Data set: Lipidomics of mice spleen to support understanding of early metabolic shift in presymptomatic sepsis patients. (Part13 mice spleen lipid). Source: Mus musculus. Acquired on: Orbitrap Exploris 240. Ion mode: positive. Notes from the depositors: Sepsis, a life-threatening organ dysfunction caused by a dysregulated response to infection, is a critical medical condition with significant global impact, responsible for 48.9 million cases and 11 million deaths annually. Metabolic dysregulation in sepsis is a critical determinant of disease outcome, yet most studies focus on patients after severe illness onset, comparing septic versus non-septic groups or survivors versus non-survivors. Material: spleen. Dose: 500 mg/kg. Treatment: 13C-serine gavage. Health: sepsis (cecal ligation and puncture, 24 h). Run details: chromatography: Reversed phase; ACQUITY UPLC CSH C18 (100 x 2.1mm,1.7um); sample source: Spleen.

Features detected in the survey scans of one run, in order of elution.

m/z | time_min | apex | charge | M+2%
1270.940 | 13.41 | 3.3e5 | - | -
1299.341 | 13.41 | 3.0e5 | - | -
468.389 | 13.41 | 2.8e5 | - | -
770.604 | 13.41 | 2.8e5 | - | -
804.591 | 13.42 | 2.9e6 | 1 | -
1065.133 | 13.42 | 1.7e6 | 1 | -
800.268 | 13.42 | 1.2e6 | - | -
799.668 | 13.42 | 1.1e6 | 1 | -
801.269 | 13.42 | 1.0e6 | 1 | 45
938.127 | 13.42 | 7.0e5 | - | -
1196.310 | 13.42 | 6.5e5 | - | -
937.127 | 13.42 | 5.6e5 | - | -
843.624 | 13.42 | 5.0e5 | - | -
824.555 | 13.42 | 4.6e5 | - | -
1043.776 | 13.42 | 4.2e5 | - | -
742.271 | 13.42 | 3.4e5 | - | -
862.976 | 13.42 | 2.9e5 | 3 | -
670.223 | 13.43 | 1.2e6 | 1 | 43
817.193 | 13.43 | 1.1e6 | 1 | 62
1032.168 | 13.43 | 5.1e5 | - | -
953.304 | 13.43 | 4.6e5 | 1 | -
662.572 | 13.43 | 4.3e5 | - | -
872.817 | 13.43 | 4.0e5 | - | -
1256.678 | 13.43 | 4.0e5 | - | -
985.531 | 13.43 | 3.7e5 | - | -
1055.785 | 13.43 | 3.6e5 | - | -
1043.976 | 13.43 | 3.3e5 | - | -
826.571 | 13.43 | 3.1e5 | - | -
371.241 | 13.43 | 3.0e5 | - | -
644.562 | 13.44 | 1.4e6 | 1 | -
649.517 | 13.44 | 1.4e6 | 1 | -
665.492 | 13.44 | 7.6e5 | 1 | -
627.535 | 13.44 | 6.2e5 | 1 | -
952.300 | 13.44 | 4.6e5 | - | -
1055.585 | 13.44 | 3.3e5 | - | -
866.664 | 13.45 | 1.9e6 | 1 | 18
970.296 | 13.45 | 1.3e6 | - | -
1066.791 | 13.45 | 5.0e5 | - | -
891.212 | 13.45 | 4.6e5 | - | -
1329.221 | 13.45 | 3.8e5 | - | -
